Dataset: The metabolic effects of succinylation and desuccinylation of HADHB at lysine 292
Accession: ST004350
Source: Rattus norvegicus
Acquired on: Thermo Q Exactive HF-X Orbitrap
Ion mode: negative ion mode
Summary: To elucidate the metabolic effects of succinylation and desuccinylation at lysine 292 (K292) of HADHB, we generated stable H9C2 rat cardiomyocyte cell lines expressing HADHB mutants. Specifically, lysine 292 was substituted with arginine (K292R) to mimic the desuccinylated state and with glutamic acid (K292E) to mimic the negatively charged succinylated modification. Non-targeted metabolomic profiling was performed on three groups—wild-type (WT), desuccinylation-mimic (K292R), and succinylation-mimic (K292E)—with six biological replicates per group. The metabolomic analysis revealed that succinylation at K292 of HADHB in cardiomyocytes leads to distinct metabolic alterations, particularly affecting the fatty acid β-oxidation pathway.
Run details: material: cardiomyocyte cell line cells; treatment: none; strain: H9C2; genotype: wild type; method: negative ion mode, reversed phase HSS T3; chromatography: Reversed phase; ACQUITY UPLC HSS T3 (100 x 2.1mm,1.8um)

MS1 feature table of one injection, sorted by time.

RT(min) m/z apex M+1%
2.91 426.1303 5.7e5 -
2.92 96.9627 6.3e5 -
2.93 134.0597 5.2e5 -
2.94 159.0649 4.0e6 9
2.94 260.0957 3.3e6 13
2.94 119.9458 1.0e6 -
2.94 182.1182 9.0e5 -
2.94 539.1289 6.2e5 -
2.94 611.1439 5.6e5 -
2.94 378.1153 5.1e5 -
2.97 282.0777 8.8e5 -
2.97 136.8617 7.4e5 -
2.97 838.9683 5.5e5 100
2.98 85.0283 1.2e6 -
2.98 109.0285 1.2e6 -
2.98 405.1874 1.0e6 -
2.98 227.0129 5.0e5 -
2.99 210.9281 5.4e5 -
2.99 179.0696 5.0e5 -
3.01 429.2348 1.3e6 -
3.01 141.0548 1.2e6 -
3.01 186.8827 6.2e5 -
3.02 252.0876 1.6e6 -
3.02 290.1166 6.0e5 -
3.03 145.0860 3.2e6 -
3.03 163.0391 1.0e6 -
3.03 143.0202 7.0e5 -
3.04 141.0288 6.2e5 -
3.06 491.6893 2.1e6 57
3.06 96.9639 1.5e6 -
3.06 636.7789 1.3e6 77
3.06 157.0124 4.6e5 -
3.07 570.2778 1.4e6 -
3.07 984.3837 9.7e5 -
3.07 509.6728 9.5e5 -
3.07 108.0444 7.3e5 -
3.07 226.0065 5.9e5 -
3.08 225.0072 2.8e6 -
3.08 278.9938 1.6e6 -
3.08 208.9299 1.3e6 -
